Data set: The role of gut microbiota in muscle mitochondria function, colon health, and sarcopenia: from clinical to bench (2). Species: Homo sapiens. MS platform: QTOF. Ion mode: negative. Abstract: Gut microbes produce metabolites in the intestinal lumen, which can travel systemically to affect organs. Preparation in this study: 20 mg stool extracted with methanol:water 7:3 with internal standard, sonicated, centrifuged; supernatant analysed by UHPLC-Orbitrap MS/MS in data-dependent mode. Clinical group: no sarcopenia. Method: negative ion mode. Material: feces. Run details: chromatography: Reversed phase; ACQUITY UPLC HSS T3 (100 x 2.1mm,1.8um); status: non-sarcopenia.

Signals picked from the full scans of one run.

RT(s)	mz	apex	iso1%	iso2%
317	492.257	6.9e2	-	-
317	572.114	5.1e2	-	-
317	427.179	4.1e2	-	-
317	983.990	3.8e2	-	-
317	668.292	3.8e2	-	-
317	503.231	9.6e2	-	-
317	487.282	6.7e2	-	-
317	514.299	5.1e2	-	-
317	641.273	4.2e2	-	-
318	188.071	1.3e3	-	-
318	183.102	5.9e2	-	-
318	1036.992	3.9e2	-	-
318	307.072	4.9e2	-	-
319	395.094	1.7e3	19	-
319	509.086	1.3e3	-	-
319	413.162	6.2e2	-	-
319	325.201	4.1e2	-	-
319	373.185	3.4e2	-	-
319	429.194	1.1e3	-	-
319	492.294	1.0e3	-	-
319	136.013	1.0e3	-	-
319	350.162	5.2e2	-	-
319	631.272	4.7e2	-	-
319	415.177	4.1e2	-	-
319	457.234	3.9e2	-	-
319	484.254	3.3e2	-	-
320	421.258	1.2e3	-	-
320	373.052	6.7e2	-	-
320	435.042	4.1e2	-	-
320	443.113	4.0e2	-	-
320	269.010	1.0e3	-	-
320	285.036	7.9e2	-	-
320	235.041	4.4e2	-	-
320	284.975	3.0e2	-	-
320	363.941	3.0e2	-	-
320	245.139	2.9e2	-	-
321	310.024	1.8e3	-	-
321	312.998	1.0e3	-	-
321	299.129	9.0e2	-	-
321	293.932	8.4e2	-	-
321	209.016	7.4e2	-	-
321	369.913	5.3e2	-	-
321	333.945	5.3e2	-	-
321	243.160	5.2e2	-	-
321	384.093	4.8e2	-	-
321	177.845	4.7e2	-	-
321	117.020	4.5e2	-	-
321	371.910	4.4e2	-	-
321	297.021	3.9e2	-	-
321	585.271	3.3e2	-	-
321	294.046	3.2e2	-	-
321	487.142	1.7e3	30	-
321	313.896	1.4e3	-	-
321	381.118	6.7e2	-	-
321	423.993	6.5e2	-	-
321	267.960	6.3e2	-	-
321	103.977	5.9e2	-	-
321	179.841	4.7e2	-	-
321	313.165	3.9e2	-	-
321	425.990	3.4e2	-	-
321	268.955	3.4e2	-	-
321	110.984	3.2e2	-	-
321	169.123	2.4e2	-	-
322	400.071	1.7e3	22	-
322	291.936	1.1e3	-	-
322	531.296	4.2e2	-	-
322	354.055	3.9e2	-	-
322	197.963	3.6e2	-	-
322	401.252	2.7e2	-	-
322	207.020	1.8e3	-	-
322	411.184	7.2e2	-	-
322	471.165	4.7e2	-	-
322	344.996	4.0e2	-	-
322	337.084	3.9e2	-	-
322	179.108	3.7e2	-	-
322	534.306	3.4e2	-	-
322	411.239	3.2e2	-	-
322	131.050	2.8e2	-	-
323	259.816	1.5e3	-	-
323	607.312	1.4e3	38	-
323	232.059	6.1e2	-	-
323	285.980	4.9e2	-	-
323	493.297	3.6e2	-	-
323	409.223	3.6e2	-	-
323	341.196	2.8e2	-	-
323	307.050	1.3e3	-	-
323	201.834	8.0e2	-	-
323	283.005	5.4e2	-	-
323	449.112	3.8e2	-	-
324	493.242	7.7e2	-	-
324	670.306	5.3e2	-	-
324	643.287	4.3e2	-	-
324	253.827	3.6e2	-	-
324	484.207	3.4e2	-	-
324	514.123	6.1e2	-	-
324	466.264	5.4e2	-	-
324	253.065	4.5e2	-	-
324	500.143	3.2e2	-	-
324	413.164	2.8e2	-	-
325	213.113	5.5e2	-	-
325	527.268	3.5e2	-	-
325	261.170	2.6e2	-	-
325	174.121	6.6e2	-	-
325	224.826	4.6e2	-	-
325	443.256	4.5e2	-	-
325	529.281	4.4e2	-	-
325	467.274	3.6e2	-	-
325	198.907	3.6e2	-	-
326	343.212	4.4e2	-	-
326	408.283	4.2e2	-	-
326	249.977	2.9e2	-	-
326	160.810	2.8e2	-	-
326	511.116	1.7e3	-	-
326	487.050	1.4e3	-	-
326	146.966	1.3e3	-	-
326	415.214	9.5e2	-	-
326	192.958	7.2e2	-	-
326	484.097	5.9e2	-	-
326	197.903	4.6e2	-	-
326	509.157	4.3e2	-	-
326	255.122	3.8e2	-	-
326	433.195	3.4e2	-	-
326	173.012	2.7e2	-	-
327	512.125	6.3e2	-	-
327	243.899	6.2e2	-	-
327	485.112	5.3e2	-	-
327	427.178	5.2e2	-	-
327	193.815	5.0e2	-	-
327	487.110	3.4e2	-	-
327	981.016	3.4e2	-	-
327	166.866	3.2e2	-	-
327	245.895	3.2e2	-	-
327	280.100	5.6e2	-	-
328	219.978	1.9e3	-	-
328	194.928	8.0e2	-	-
328	141.017	6.8e2	-	-
328	220.845	5.0e2	-	-
328	600.243	4.8e2	-	-
328	199.134	1.6e3	-	-
328	251.128	1.2e3	-	-
329	379.212	1.8e3	24	-
329	457.225	4.3e2	-	-
329	268.953	2.7e2	-	-
329	441.240	6.0e2	-	-
330	465.285	9.1e2	-	-
330	823.324	7.0e2	-	-
330	102.988	7.1e2	-	-
330	519.151	6.4e2	-	-
330	601.984	5.7e2	-	-
330	538.101	4.6e2	-	-
331	307.075	1.6e3	18	32
331	100.991	1.6e3	-	-
331	599.987	1.4e3	-	-
331	897.285	1.2e3	52	82
331	557.096	8.1e2	-	-
331	537.072	7.3e2	-	-
331	431.901	7.0e2	-	-
331	337.086	6.6e2	-	-
331	433.898	6.4e2	-	-
331	562.013	5.6e2	-	-
331	555.083	5.0e2	-	-
331	131.002	4.5e2	-	-
331	554.141	4.5e2	-	-
331	203.059	3.1e2	-	-
331	597.989	1.2e3	29	-
331	495.107	1.1e3	-	-
331	243.092	5.4e2	-	-
331	923.375	5.3e2	-	-
331	564.010	5.2e2	-	-
331	259.154	3.3e2	-	-
332	174.997	1.2e3	-	-
332	497.104	7.6e2	-	-
332	925.385	5.8e2	-	-
332	545.277	4.0e2	-	-
332	216.081	3.8e2	-	-
332	559.094	3.2e2	-	-
332	248.129	5.0e2	-	-
332	573.344	3.5e2	-	-
333	489.109	1.8e3	-	-
333	449.135	1.7e3	27	-
333	574.000	1.1e3	-	-
333	935.361	4.3e2	-	-
334	563.129	1.5e3	-	-
334	575.998	1.0e3	-	-
334	549.100	8.4e2	-	-
334	565.125	4.7e2	-	-
334	329.139	4.2e2	-	-
334	470.255	3.8e2	-	-
335	225.113	1.1e3	-	-
335	435.133	5.4e2	-	-
335	429.251	3.5e2	-	-
335	553.139	1.2e3	-	-
335	456.074	9.7e2	-	-
335	227.129	9.2e2	-	-
335	393.079	6.4e2	-	-
335	493.243	5.8e2	-	-
335	452.170	5.6e2	-	-
335	456.270	4.0e2	-	-
336	181.123	7.2e2	-	-
336	276.159	5.6e2	-	-
336	482.134	5.0e2	-	-
336	925.386	2.9e2	-	-
337	327.217	1.2e3	-	-
337	195.933	6.0e2	-	-
337	211.946	3.6e2	-	-
337	246.075	3.2e2	-	-
337	215.129	1.9e3	-	-
337	573.344	3.1e2	-	-
337	429.193	2.6e2	-	-
338	198.907	4.6e2	-	-
338	220.846	4.2e2	-	-
338	118.919	3.4e2	-	-
338	217.850	3.3e2	-	-
338	179.841	3.0e2	-	-
339	405.203	1.0e3	-	-
339	345.227	9.1e2	-	-
339	172.994	8.4e2	-	-
339	127.113	8.1e2	-	-
339	549.095	7.8e2	-	-
339	613.966	5.6e2	-	-
339	468.199	5.4e2	-	-
339	258.819	3.4e2	-	-
339	473.110	1.4e3	33	39
339	100.991	5.2e2	-	-
339	552.068	3.3e2	-	-
339	194.956	3.1e2	-	-
340	466.265	1.7e3	26	-
340	433.198	1.3e3	-	-
340	496.194	7.0e2	-	-
340	439.245	7.0e2	-	-
340	528.341	5.9e2	-	-
340	158.847	4.5e2	-	-
340	125.874	3.9e2	-	-
340	528.133	3.4e2	-	-
340	225.112	1.0e3	-	-
340	423.274	9.7e2	-	-
340	939.367	3.9e2	-	-
340	501.236	3.4e2	-	-
341	383.153	4.9e2	-	-
341	201.149	4.2e2	-	-
341	410.192	3.4e2	-	-
341	231.052	3.4e2	-	-
341	507.201	7.5e2	-	-
341	197.903	4.7e2	-	-
341	570.197	4.3e2	-	-
342	415.211	1.2e3	32	-
342	572.212	1.2e3	-	-
342	509.157	9.8e2	-	-
342	509.217	9.8e2	-	-
342	545.194	4.3e2	-	-
342	449.136	3.8e2	-	-
342	94.981	2.9e2	-	-
342	256.822	3.8e2	-	-
342	315.131	2.7e2	-	-
342	607.185	2.6e2	-	-
342	261.171	2.3e2	-	-
343	239.085	7.0e2	-	-
343	269.045	1.6e3	-	-
343	431.209	8.5e2	-	-
343	241.144	3.4e2	-	-
344	409.189	1.8e3	-	-
344	567.297	2.7e2	-	-
344	467.300	2.6e2	-	-
344	366.937	4.8e2	-	-
344	411.238	3.1e2	-	-
345	364.940	5.6e2	-	-
345	572.115	5.5e2	-	-
345	467.235	5.2e2	-	-
345	160.111	4.7e2	-	-
345	218.079	3.9e2	-	-
345	568.120	1.7e3	31	97
345	492.256	1.5e3	30	-
345	532.143	1.5e3	-	-
345	465.238	1.2e3	-	-
345	534.141	1.1e3	-	-
345	527.228	9.3e2	-	-
345	529.282	9.1e2	42	-
345	612.385	7.6e2	-	-
345	489.281	7.2e2	-	-
345	359.269	4.9e2	-	-
345	116.051	4.1e2	-	-
345	511.326	3.9e2	-	-
345	595.420	3.8e2	-	-
345	385.168	3.3e2	-	-
345	571.217	3.2e2	-	-
345	505.248	8.5e2	-	-
345	503.266	5.1e2	-	-
345	516.121	4.5e2	-	-
345	521.271	4.2e2	-	-
345	437.300	3.6e2	-	-
346	514.123	1.5e3	-	-
346	283.118	1.3e3	-	-
346	201.802	9.9e2	-	-
346	444.306	7.4e2	-	-
346	528.276	2.8e2	-	-
346	417.287	6.2e2	-	-
346	257.175	3.3e2	-	-
347	366.072	4.2e2	-	-
347	201.025	3.6e2	-	-
347	103.977	3.4e2	-	-
347	129.092	1.3e3	-	-
347	531.297	4.6e2	-	-
347	394.198	4.3e2	-	-
347	468.254	4.1e2	-	-
347	403.017	3.7e2	-	-
347	243.160	3.5e2	-	-
347	256.821	3.3e2	-	-
348	146.966	1.1e3	-	-
348	391.964	2.9e2	-	-
348	259.155	2.9e2	-	-
348	351.993	1.9e3	-	-
348	353.990	1.2e3	-	-
348	387.969	9.0e2	-	-
348	389.967	8.6e2	-	-
348	328.071	7.7e2	-	-
348	506.347	3.6e2	-	-
349	249.111	1.1e3	-	-
349	520.908	2.4e2	-	-
349	395.244	4.1e2	-	-
349	465.285	4.1e2	-	-
349	494.293	3.5e2	-	-
349	166.865	2.5e2	-	-
350	536.321	1.1e3	-	-
350	429.194	5.2e2	-	-
350	465.320	5.0e2	-	-
350	268.953	3.0e2	-	-
350	383.153	3.6e2	-	-
351	411.105	1.6e3	21	-
351	457.954	5.5e2	-	-
351	459.951	5.2e2	-	-
351	421.977	3.7e2	-	-
351	525.132	3.7e2	-	-
351	410.192	3.4e2	-	-
351	170.885	2.9e2	-	-
351	198.808	2.6e2	-	-
351	516.315	4.3e2	-	-
352	513.341	8.0e2	-	-
352	441.240	7.2e2	-	-
352	489.294	5.0e2	-	-
352	470.090	4.6e2	-	-
352	512.284	9.4e2	-	-
352	449.289	8.0e2	-	-
352	509.310	4.0e2	-	-
352	372.192	3.9e2	-	-
352	255.159	2.9e2	-	-
352	411.236	2.6e2	-	-
352	125.874	2.5e2	-	-
353	365.209	1.8e3	20	34
353	456.094	6.1e2	-	-
353	117.020	4.2e2	-	-
353	411.185	3.3e2	-	-
353	217.849	3.1e2	-	-
353	246.074	2.9e2	-	-
353	377.199	2.9e2	-	-
353	454.097	8.8e2	-	-
353	490.074	5.9e2	-	-
353	505.362	5.9e2	-	-
353	492.070	5.2e2	-	-
353	229.144	3.5e2	-	-
353	525.251	2.7e2	-	-
354	528.206	4.3e2	-	-
354	403.247	3.4e2	-	-
354	211.134	3.3e2	-	-
354	243.899	4.6e2	-	-
355	468.211	3.1e2	-	-
355	199.133	1.2e3	-	-
355	316.134	4.8e2	-	-
355	572.185	3.5e2	-	-
355	520.909	2.5e2	-	-
356	605.296	9.0e2	45	-
356	188.137	6.6e2	-	-
356	495.190	4.4e2	-	-
356	113.989	4.3e2	-	-
356	210.949	3.1e2	-	-
356	528.272	2.4e2	-	-
357	509.217	7.4e2	41	-
357	572.211	6.1e2	-	-
357	241.144	2.8e2	-	-
358	939.369	1.9e3	45	43
358	157.054	1.6e3	-	-
358	467.122	1.4e3	26	54
358	468.240	1.2e3	-	-
358	379.132	1.1e3	-	-
358	496.113	1.1e3	-	-
358	613.965	9.8e2	-	-
358	903.262	6.6e2	-	-
358	905.261	4.7e2	-	-
358	921.359	4.5e2	-	-
358	615.963	4.0e2	-	-
358	401.172	3.8e2	-	-
358	449.113	3.3e2	-	-
358	415.177	2.9e2	-	-
358	549.095	1.6e3	30	35
358	565.120	9.1e2	-	-
358	611.968	7.6e2	-	-
358	193.066	7.3e2	-	-
358	552.067	6.0e2	-	-
358	551.053	5.5e2	-	-
358	159.050	5.2e2	-	-
358	429.119	4.2e2	-	-
